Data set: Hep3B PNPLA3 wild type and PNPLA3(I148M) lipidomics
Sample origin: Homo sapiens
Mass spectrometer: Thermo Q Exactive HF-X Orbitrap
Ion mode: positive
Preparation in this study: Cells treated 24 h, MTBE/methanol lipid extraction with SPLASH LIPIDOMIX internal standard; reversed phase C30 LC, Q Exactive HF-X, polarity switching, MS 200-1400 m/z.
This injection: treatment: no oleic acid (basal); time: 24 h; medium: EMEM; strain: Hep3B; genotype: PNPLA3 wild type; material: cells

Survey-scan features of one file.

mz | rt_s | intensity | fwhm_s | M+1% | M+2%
1430.0096 | 1177 | 1.7e6 | 12 | 103 | -
759.6733 | 1177 | 1.0e6 | 13 | - | -
599.5028 | 1177 | 8.3e5 | 3 | - | -
747.6627 | 1177 | 7.0e5 | 29 | - | -
943.7137 | 1177 | 6.9e5 | 4 | - | -
1456.0243 | 1178 | 1.3e6 | 6 | - | -
419.3153 | 1178 | 1.2e6 | 109 | - | -
998.8178 | 1178 | 1.2e6 | 4 | 81 | -
876.7637 | 1179 | 6.9e6 | 16 | 60 | 25
1674.4636 | 1179 | 2.5e6 | 4 | - | -
813.9081 | 1179 | 2.2e6 | 12 | - | -
1656.4204 | 1179 | 2.2e6 | 14 | - | -
827.6557 | 1179 | 2.1e6 | 13 | - | -
1699.4714 | 1179 | 1.5e6 | 4 | 88 | -
814.8992 | 1179 | 1.5e6 | 12 | - | -
887.7811 | 1179 | 1.2e6 | 3 | - | -
1628.3952 | 1180 | 4.4e6 | 9 | 121 | 92
603.5342 | 1180 | 3.9e6 | 7 | - | -
934.7857 | 1180 | 3.4e6 | 5 | 82 | -
1654.4153 | 1180 | 2.3e6 | 4 | - | -
604.5377 | 1181 | 2.6e6 | 6 | - | -
302.7927 | 1181 | 1.4e6 | 10 | - | -
1499.0647 | 1181 | 1.0e6 | 11 | - | -
520.5085 | 1182 | 3.8e6 | 5 | - | -
821.6683 | 1182 | 2.4e6 | 8 | - | -
801.3119 | 1182 | 2.2e6 | 9 | - | -
205.1807 | 1182 | 1.8e6 | 11 | - | -
803.7104 | 1182 | 1.6e6 | 7 | - | -
804.7786 | 1182 | 1.3e6 | 4 | - | -
205.4318 | 1182 | 1.3e6 | 9 | - | -
205.1862 | 1182 | 1.3e6 | 12 | - | -
815.6523 | 1183 | 6.1e6 | 9 | 48 | 24
1602.3789 | 1183 | 5.4e6 | 9 | - | -
214.3443 | 1183 | 3.5e6 | 8 | - | -
699.6033 | 1183 | 2.9e6 | 158 | - | -
788.2127 | 1183 | 2.4e6 | 5 | - | -
777.6940 | 1183 | 2.0e6 | 3 | - | -
789.2050 | 1183 | 1.7e6 | 8 | - | -
794.3005 | 1183 | 1.5e6 | 5 | - | -
556.4417 | 1183 | 1.4e6 | 416 | - | -
802.3279 | 1183 | 1.1e6 | 7 | - | -
637.6233 | 1183 | 8.6e5 | 18 | - | -
205.4365 | 1183 | 8.3e5 | 9 | - | -
850.7476 | 1183 | 6.7e6 | 9 | 56 | -
1576.3639 | 1183 | 6.4e6 | 6 | 114 | 71
882.7543 | 1183 | 4.3e6 | 3 | 58 | -
1593.3456 | 1183 | 2.1e6 | 6 | - | -
1619.3608 | 1183 | 1.5e6 | 8 | - | -
1519.3806 | 1184 | 7.2e6 | 4 | 108 | 55
1550.3504 | 1184 | 3.5e6 | 3 | 109 | -
790.6408 | 1184 | 1.5e6 | 4 | - | -
1720.4659 | 1185 | 5.4e6 | 5 | - | -
1750.4783 | 1185 | 2.1e6 | 4 | - | -
946.7848 | 1185 | 1.5e6 | 4 | - | -
512.4154 | 1185 | 1.4e6 | 5 | - | -
702.5358 | 1185 | 1.3e6 | 11 | - | -
825.7366 | 1185 | 1.3e6 | 11 | - | -
830.7312 | 1185 | 9.6e5 | 11 | - | -
672.5257 | 1185 | 8.8e5 | 13 | - | -
601.5184 | 1186 | 4.2e6 | 6 | 36 | -
1654.4129 | 1187 | 1.6e6 | 10 | 151 | -
680.4792 | 1187 | 1.4e6 | 3 | - | -
227.0701 | 1187 | 7.3e5 | 18 | - | -
211.6848 | 1187 | 7.3e5 | 9 | - | -
1675.4731 | 1188 | 5.0e6 | 7 | 110 | 70
901.7253 | 1188 | 4.7e6 | 6 | 70 | -
1699.4766 | 1188 | 1.9e6 | 6 | 148 | -
839.5979 | 1188 | 1.8e6 | 4 | - | -
854.0020 | 1188 | 1.6e6 | 5 | - | -
847.8513 | 1188 | 1.3e6 | 10 | - | -
1673.4599 | 1188 | 1.3e6 | 5 | 164 | -
840.5902 | 1188 | 1.1e6 | 6 | - | -
246.2425 | 1188 | 7.0e5 | 22 | - | -
211.6899 | 1188 | 6.3e5 | 9 | - | -
573.4873 | 1189 | 5.0e6 | 16 | 49 | -
902.7788 | 1189 | 4.5e6 | 11 | 62 | -
985.8799 | 1189 | 3.1e6 | 178 | - | -
850.7647 | 1189 | 3.1e6 | 8 | - | -
1680.4295 | 1189 | 1.4e6 | 8 | 108 | 100
807.7259 | 1189 | 1.4e6 | 7 | - | -
855.0168 | 1189 | 1.0e6 | 7 | - | -
1752.5065 | 1189 | 8.6e5 | 5 | - | -
420.3318 | 1189 | 5.6e5 | 8 | - | -
867.6835 | 1190 | 5.6e6 | 11 | 57 | 30
875.7100 | 1190 | 4.4e6 | 5 | 72 | -
1250.1352 | 1190 | 2.7e6 | 6 | 82 | 48
1267.1621 | 1190 | 2.7e6 | 4 | 93 | 39
926.7842 | 1190 | 1.4e6 | 4 | - | -
1024.8325 | 1191 | 1.8e6 | 5 | 93 | -
968.8833 | 1191 | 1.5e6 | 25 | - | -
1461.0519 | 1191 | 9.7e5 | 9 | - | -
1706.4425 | 1191 | 9.2e5 | 9 | - | -
998.8163 | 1192 | 7.2e6 | 5 | 65 | -
746.6581 | 1192 | 2.9e6 | 29 | - | -
1611.4411 | 1192 | 1.2e6 | 15 | 109 | 73
1445.0202 | 1192 | 1.2e6 | 18 | - | -
1472.0404 | 1192 | 9.7e5 | 12 | - | -
1586.4318 | 1192 | 7.9e5 | 5 | - | -
1005.8559 | 1192 | 6.9e5 | 5 | - | -
1617.4021 | 1192 | 6.5e5 | 6 | - | -
211.1327 | 1192 | 6.3e5 | 12 | - | -
285.2423 | 1192 | 5.6e5 | 5 | - | -
787.6776 | 1192 | 2.3e6 | 5 | 64 | -
684.6115 | 1192 | 2.2e6 | 140 | - | -
537.4874 | 1192 | 1.5e6 | 5 | - | -
915.7405 | 1192 | 9.6e5 | 8 | - | -
1028.9167 | 1192 | 6.6e5 | 6 | - | -
615.4872 | 1192 | 5.5e5 | 7 | - | -
928.7941 | 1193 | 2.2e6 | 14 | 73 | 24
313.3211 | 1193 | 1.7e6 | 175 | - | -
889.7248 | 1193 | 1.1e6 | 5 | - | -
914.8150 | 1193 | 8.1e5 | 6 | - | -
708.6087 | 1193 | 7.3e5 | 17 | - | -
234.0971 | 1193 | 6.9e5 | 9 | - | -
271.1513 | 1193 | 6.2e5 | 7 | - | -
424.3632 | 1193 | 5.7e5 | 7 | - | -
733.5533 | 1193 | 5.6e5 | 7 | - | -
1728.5086 | 1194 | 1.2e6 | 12 | - | -
664.4568 | 1194 | 1.2e6 | 22 | - | -
747.6616 | 1194 | 9.9e5 | 6 | - | -
954.8115 | 1194 | 8.6e5 | 4 | - | -
1794.4850 | 1195 | 4.8e6 | 4 | 142 | -
903.7404 | 1195 | 3.8e6 | 6 | 61 | -
936.8008 | 1195 | 3.3e6 | 11 | - | -
893.6988 | 1195 | 3.2e6 | 11 | 63 | 25
1449.0510 | 1195 | 2.7e6 | 15 | 92 | -
1823.4965 | 1195 | 1.9e6 | 4 | - | -
920.7188 | 1195 | 7.9e5 | 5 | - | -
972.8008 | 1196 | 4.5e6 | 4 | 52 | -
866.7289 | 1196 | 3.8e6 | 5 | - | -
599.5032 | 1196 | 2.5e6 | 7 | - | -
953.7566 | 1196 | 2.1e6 | 4 | 76 | -
732.5504 | 1196 | 1.3e6 | 25 | - | -
1397.0214 | 1196 | 1.0e6 | 11 | - | -
986.8853 | 1196 | 8.6e5 | 9 | - | -
512.3006 | 1196 | 7.6e5 | 23 | - | -
604.5375 | 1196 | 7.6e5 | 4 | - | -
1428.9959 | 1196 | 6.4e5 | 6 | - | -
752.7116 | 1196 | 6.2e5 | 4 | - | -
589.5189 | 1197 | 6.6e6 | 4 | 35 | -
890.7778 | 1197 | 4.9e6 | 9 | 60 | 27
916.7930 | 1197 | 2.2e6 | 4 | 64 | -
1727.5026 | 1197 | 1.5e6 | 13 | - | -
1407.0136 | 1197 | 1.3e6 | 11 | - | -
1643.4186 | 1197 | 1.3e6 | 8 | - | -
1695.4500 | 1197 | 1.2e6 | 9 | - | -
855.7419 | 1197 | 1.1e6 | 8 | - | -
1683.4449 | 1197 | 5.6e5 | 4 | - | -
1678.4926 | 1198 | 3.2e6 | 5 | 52 | -
700.6063 | 1198 | 1.6e6 | 20 | - | -
1657.4337 | 1198 | 1.4e6 | 7 | - | -
438.3786 | 1198 | 1.1e6 | 25 | - | -
726.6909 | 1198 | 9.2e5 | 22 | - | -
394.3526 | 1198 | 8.7e5 | 12 | - | -
208.6898 | 1198 | 8.2e5 | 6 | - | -
1613.4514 | 1198 | 6.6e5 | 7 | - | -
1625.4591 | 1199 | 7.1e6 | 5 | 109 | 87
927.7409 | 1199 | 6.7e6 | 6 | 73 | -
1651.4738 | 1199 | 6.2e6 | 5 | 96 | 74
561.4874 | 1199 | 6.1e6 | 9 | 46 | -
1663.4747 | 1199 | 4.0e6 | 7 | 104 | 73
855.6835 | 1199 | 3.9e6 | 11 | 71 | 24
943.7143 | 1199 | 3.5e6 | 5 | 46 | -
815.7815 | 1199 | 2.8e6 | 4 | - | -
1739.5055 | 1199 | 2.7e6 | 4 | 124 | -
978.8124 | 1199 | 2.6e6 | 6 | 67 | -
718.6462 | 1199 | 2.3e6 | 255 | - | -
1766.5255 | 1199 | 1.8e6 | 5 | 62 | -
841.8486 | 1199 | 1.7e6 | 7 | 55 | -
827.7485 | 1199 | 1.6e6 | 7 | - | -
829.7271 | 1199 | 1.4e6 | 10 | - | -
815.5022 | 1199 | 1.3e6 | 5 | - | -
964.9094 | 1199 | 1.3e6 | 24 | - | -
1669.4330 | 1199 | 1.2e6 | 10 | - | -
828.7419 | 1199 | 1.1e6 | 5 | - | -
701.5826 | 1199 | 1.0e6 | 6 | - | -
202.1806 | 1199 | 9.9e5 | 8 | - | -
914.6492 | 1199 | 9.6e5 | 4 | - | -
208.6849 | 1199 | 8.3e5 | 6 | - | -
639.5817 | 1199 | 7.5e5 | 20 | - | -
1599.4431 | 1200 | 6.2e6 | 5 | 100 | 59
864.7632 | 1200 | 4.1e6 | 8 | 54 | 26
829.6680 | 1200 | 3.6e6 | 8 | 52 | 27
1713.4903 | 1200 | 3.6e6 | 5 | 122 | 95
1637.4611 | 1200 | 2.9e6 | 9 | 98 | 65
702.6505 | 1200 | 2.0e6 | 171 | - | -
623.5029 | 1200 | 1.8e6 | 5 | 52 | -
1630.4151 | 1200 | 1.7e6 | 5 | 113 | -
802.0582 | 1200 | 1.5e6 | 5 | - | -
1605.4037 | 1200 | 1.3e6 | 5 | - | -
1745.4670 | 1200 | 1.1e6 | 4 | - | -
1267.1403 | 1200 | 9.6e5 | 8 | - | -
202.1858 | 1200 | 9.5e5 | 6 | - | -
816.5166 | 1200 | 8.0e5 | 5 | - | -
803.0509 | 1200 | 7.9e5 | 4 | - | -
1777.5167 | 1200 | 6.8e5 | 4 | 171 | -
667.6618 | 1200 | 6.1e5 | 11 | - | -
509.4562 | 1200 | 7.3e6 | 6 | 27 | -
537.4878 | 1200 | 6.0e6 | 5 | 32 | -
1573.4280 | 1200 | 2.5e6 | 4 | 116 | 74
1687.4746 | 1200 | 2.0e6 | 4 | 138 | -
962.8171 | 1200 | 1.4e6 | 7 | 73 | 75
658.5096 | 1200 | 1.4e6 | 25 | 45 | -
1694.4466 | 1200 | 1.3e6 | 8 | - | -
1406.0104 | 1200 | 1.2e6 | 10 | - | -
246.1010 | 1200 | 1.1e6 | 12 | - | -
302.7883 | 1200 | 7.4e5 | 7 | - | -
683.6084 | 1201 | 4.5e6 | 208 | - | -
787.6780 | 1201 | 4.3e6 | 5 | 50 | -
917.6985 | 1201 | 4.1e6 | 4 | 58 | -
552.5063 | 1201 | 2.5e6 | 7 | - | -
687.6306 | 1201 | 2.5e6 | 174 | - | -
707.6055 | 1201 | 1.5e6 | 11 | - | -
806.7959 | 1201 | 1.2e6 | 6 | - | -
419.3152 | 1201 | 1.1e6 | 24 | - | -
713.6548 | 1201 | 9.9e5 | 18 | - | -
839.7510 | 1201 | 8.2e5 | 12 | 80 | -
688.5201 | 1201 | 7.8e5 | 10 | - | -
285.2421 | 1201 | 6.0e5 | 8 | - | -
936.8006 | 1202 | 5.5e6 | 6 | 78 | 36
1001.8355 | 1202 | 4.6e6 | 6 | 37 | -
1475.0655 | 1202 | 2.0e6 | 17 | 83 | 35
759.6720 | 1202 | 1.4e6 | 19 | - | -
704.6298 | 1202 | 1.3e6 | 28 | - | -
1026.8498 | 1202 | 1.2e6 | 5 | 49 | -
747.6623 | 1202 | 7.7e5 | 10 | - | -
1000.8325 | 1203 | 4.4e6 | 7 | - | -
891.7411 | 1203 | 2.2e6 | 8 | 61 | -
658.5954 | 1203 | 1.6e6 | 25 | - | -
352.2455 | 1203 | 9.8e5 | 15 | - | -
730.6594 | 1203 | 9.6e5 | 23 | - | -
746.5629 | 1203 | 9.5e5 | 26 | - | -
1027.9117 | 1203 | 8.6e5 | 21 | - | -
680.4798 | 1203 | 8.6e5 | 9 | - | -
628.4992 | 1203 | 7.8e5 | 21 | - | -
716.5510 | 1203 | 6.7e5 | 6 | - | -
725.6076 | 1203 | 6.2e5 | 5 | - | -
1000.8954 | 1203 | 5.8e5 | 7 | - | -
825.6945 | 1204 | 3.1e6 | 5 | 56 | -
916.7947 | 1204 | 2.2e6 | 6 | - | -
587.5028 | 1204 | 1.4e6 | 5 | - | -
841.6692 | 1204 | 1.2e6 | 4 | - | -
271.1514 | 1204 | 6.7e5 | 7 | - | -
865.7253 | 1205 | 7.2e6 | 7 | 70 | 16
1868.5036 | 1205 | 2.7e6 | 4 | 164 | -
881.6993 | 1205 | 2.0e6 | 7 | 69 | -
1006.8482 | 1205 | 1.3e6 | 7 | - | -
1898.5145 | 1205 | 1.1e6 | 4 | 91 | 89
226.9513 | 1205 | 6.3e5 | 8 | - | -
955.7709 | 1206 | 4.4e6 | 5 | 77 | 23
971.7444 | 1206 | 1.6e6 | 5 | 66 | -
945.7301 | 1207 | 4.0e6 | 6 | 88 | 31
980.8258 | 1207 | 3.2e6 | 6 | 69 | 21
653.5487 | 1207 | 1.3e6 | 4 | - | -
966.8482 | 1207 | 1.3e6 | 4 | - | -
907.7738 | 1207 | 1.1e6 | 4 | 60 | -
1768.5440 | 1207 | 1.1e6 | 5 | - | -
565.5662 | 1207 | 1.0e6 | 22 | - | -
844.6865 | 1207 | 8.9e5 | 4 | - | -
651.5346 | 1207 | 8.6e5 | 7 | - | -
739.5722 | 1207 | 7.1e5 | 6 | - | -
408.3682 | 1207 | 6.1e5 | 6 | - | -
369.3512 | 1208 | 1.5e6 | 5 | - | -
725.6877 | 1208 | 1.4e6 | 27 | - | -
878.7811 | 1208 | 1.4e6 | 4 | - | -
1831.5684 | 1208 | 1.3e6 | 4 | 98 | 83
571.4604 | 1208 | 6.8e5 | 6 | - | -
758.6445 | 1208 | 6.7e5 | 4 | - | -
231.1962 | 1208 | 5.9e5 | 4 | - | -
919.7147 | 1208 | 5.4e6 | 4 | 65 | -
1806.5579 | 1208 | 2.9e6 | 4 | 72 | 34
954.8118 | 1209 | 5.1e6 | 4 | 45 | -
625.5183 | 1209 | 3.1e6 | 5 | 39 | -
1779.5361 | 1209 | 2.7e6 | 3 | 124 | -
895.7137 | 1210 | 5.1e6 | 4 | - | -
599.5030 | 1210 | 2.7e6 | 4 | 46 | -
1761.4964 | 1210 | 1.2e6 | 4 | - | -
1703.5070 | 1211 | 4.6e6 | 4 | 98 | -
930.8108 | 1211 | 4.6e6 | 4 | 59 | -
1691.5033 | 1211 | 2.0e6 | 4 | - | -
869.6993 | 1212 | 5.8e6 | 6 | 33 | -
905.7983 | 1212 | 3.2e6 | 6 | - | -
1666.4964 | 1212 | 3.1e6 | 3 | - | -
856.8097 | 1212 | 2.8e6 | 4 | - | -
214.3461 | 1213 | 5.2e6 | 11 | - | -
212.1941 | 1213 | 2.7e6 | 10 | - | -
549.5123 | 1213 | 2.4e6 | 7 | - | -
302.7940 | 1213 | 1.9e6 | 13 | - | -
882.3979 | 1213 | 1.8e6 | 4 | - | -
841.5846 | 1214 | 6.3e6 | 7 | - | -
214.3424 | 1214 | 6.1e6 | 10 | - | -
856.0468 | 1214 | 5.8e6 | 8 | - | -
842.5763 | 1214 | 3.7e6 | 6 | - | -
212.1883 | 1214 | 3.1e6 | 8 | - | -
831.7387 | 1214 | 2.1e6 | 9 | - | -
212.4447 | 1214 | 1.7e6 | 6 | - | -
1658.4443 | 1215 | 5.1e6 | 9 | 132 | -
857.0612 | 1215 | 3.6e6 | 8 | - | -
302.7881 | 1215 | 1.6e6 | 13 | - | -
815.8960 | 1215 | 6.2e6 | 6 | 49 | -
205.6847 | 1215 | 3.4e6 | 7 | - | -
879.7843 | 1215 | 3.1e6 | 12 | - | -
205.6902 | 1215 | 2.7e6 | 7 | - | -
205.9407 | 1215 | 2.3e6 | 5 | - | -
844.6875 | 1215 | 2.2e6 | 7 | - | -
205.9355 | 1215 | 2.2e6 | 5 | - | -
212.4395 | 1215 | 2.0e6 | 5 | - | -
1632.4304 | 1217 | 5.2e6 | 6 | 113 | 45
1608.4200 | 1217 | 3.3e6 | 3 | - | -
803.3547 | 1217 | 3.2e6 | 3 | - | -
790.2024 | 1217 | 3.1e6 | 3 | - | -
1660.4525 | 1217 | 3.1e6 | 6 | - | -
843.6846 | 1218 | 3.5e6 | 13 | - | -
967.8801 | 1218 | 2.0e6 | 7 | - | -
853.7686 | 1219 | 1.7e6 | 5 | - | -
1684.4609 | 1220 | 4.7e6 | 13 | - | -
931.8144 | 1220 | 3.6e6 | 7 | - | -
882.3978 | 1220 | 3.1e6 | 5 | - | -
867.2714 | 1220 | 3.1e6 | 4 | - | -
218.6924 | 1220 | 1.6e6 | 8 | - | -
878.7990 | 1221 | 6.8e6 | 8 | - | -
964.8320 | 1221 | 4.2e6 | 5 | 81 | -
930.8096 | 1221 | 3.7e6 | 9 | - | -
881.7471 | 1221 | 3.7e6 | 7 | - | -
1710.4758 | 1221 | 3.0e6 | 5 | 122 | -
313.3210 | 1221 | 2.2e6 | 21 | - | -
869.7000 | 1222 | 5.3e6 | 7 | 58 | 32
212.4397 | 1222 | 8.7e5 | 4 | - | -
855.7331 | 1223 | 3.6e6 | 6 | - | -
1757.5538 | 1223 | 3.5e6 | 10 | 131 | -
1673.4636 | 1223 | 1.9e6 | 3 | - | -
904.7945 | 1224 | 5.8e6 | 7 | 50 | -
1667.5066 | 1224 | 5.5e6 | 12 | 133 | 71
895.7152 | 1224 | 3.9e6 | 9 | 67 | -
1002.8491 | 1224 | 1.9e6 | 4 | 83 | -
526.4306 | 1224 | 1.8e6 | 25 | - | -
1737.5010 | 1224 | 1.8e6 | 5 | - | -
968.8831 | 1224 | 1.6e6 | 6 | - | -
1783.5667 | 1224 | 1.5e6 | 7 | 132 | -
419.3150 | 1224 | 1.0e6 | 7 | - | -
956.8266 | 1225 | 2.9e6 | 4 | - | -
921.7300 | 1225 | 2.8e6 | 4 | - | -
834.7551 | 1225 | 2.7e6 | 7 | 72 | -
813.7645 | 1225 | 2.6e6 | 5 | - | -
627.5346 | 1225 | 2.6e6 | 5 | 48 | -
1641.4927 | 1225 | 2.4e6 | 8 | 127 | 94
883.7733 | 1225 | 1.2e6 | 5 | - | -
217.1044 | 1225 | 9.2e5 | 15 | - | -
746.6592 | 1225 | 3.0e6 | 20 | - | -
815.7070 | 1225 | 2.8e6 | 5 | - | -
565.5170 | 1225 | 2.4e6 | 5 | - | -
868.2664 | 1225 | 1.3e6 | 4 | - | -
1698.4775 | 1225 | 1.0e6 | 8 | 121 | -
615.4871 | 1225 | 8.7e5 | 5 | - | -
1771.5678 | 1226 | 2.7e6 | 13 | 125 | -
570.4573 | 1226 | 2.2e6 | 27 | - | -
910.7336 | 1226 | 2.0e6 | 4 | - | -
704.6296 | 1226 | 1.2e6 | 19 | - | -
556.4417 | 1226 | 1.2e6 | 13 | - | -
976.8320 | 1227 | 7.4e6 | 5 | 89 | -
1719.5383 | 1227 | 7.2e6 | 6 | 146 | 85
1745.5525 | 1227 | 5.4e6 | 11 | 145 | 81
870.2364 | 1227 | 2.3e6 | 6 | - | -
1738.5048 | 1227 | 2.1e6 | 9 | 112 | -
729.6572 | 1227 | 1.9e6 | 19 | - | -
1724.4957 | 1227 | 1.8e6 | 5 | 83 | -
617.5499 | 1227 | 1.5e6 | 6 | - | -
964.9098 | 1227 | 1.3e6 | 8 | - | -
384.3256 | 1227 | 1.2e6 | 5 | - | -
1693.5212 | 1228 | 6.4e6 | 11 | 120 | 76
1712.4903 | 1228 | 3.5e6 | 5 | 139 | 91
702.6507 | 1228 | 2.2e6 | 23 | - | -
883.7145 | 1229 | 5.5e6 | 6 | 67 | 28
614.4837 | 1229 | 1.9e6 | 14 | - | -
584.4731 | 1229 | 1.7e6 | 8 | - | -
856.4191 | 1229 | 1.6e6 | 6 | - | -
215.6982 | 1229 | 1.5e6 | 6 | - | -
905.8338 | 1229 | 1.5e6 | 5 | - | -
871.2536 | 1229 | 1.2e6 | 5 | - | -
591.5342 | 1230 | 7.0e6 | 5 | 42 | -
1686.4703 | 1230 | 3.6e6 | 5 | 152 | 94
863.7094 | 1230 | 3.4e6 | 3 | - | -
855.4272 | 1230 | 2.1e6 | 7 | - | -
215.6922 | 1230 | 1.9e6 | 6 | - | -
1028.8640 | 1230 | 1.8e6 | 10 | - | -
863.2589 | 1230 | 1.2e6 | 3 | - | -
857.6988 | 1231 | 5.9e6 | 7 | 61 | -
209.1941 | 1231 | 1.6e6 | 5 | - | -
209.1885 | 1231 | 1.6e6 | 5 | - | -
747.6622 | 1231 | 1.2e6 | 10 | - | -
1660.4585 | 1232 | 5.5e6 | 4 | 88 | 41
829.7439 | 1232 | 2.9e6 | 5 | - | -
843.8868 | 1232 | 2.7e6 | 5 | - | -
1677.4415 | 1232 | 1.8e6 | 4 | - | -
830.7326 | 1232 | 1.7e6 | 5 | - | -
844.9043 | 1232 | 1.3e6 | 5 | - | -
209.4394 | 1232 | 1.2e6 | 5 | - | -
1635.4504 | 1233 | 3.0e6 | 4 | - | -
535.4723 | 1233 | 1.2e6 | 5 | - | -
831.6832 | 1234 | 2.6e6 | 4 | - | -
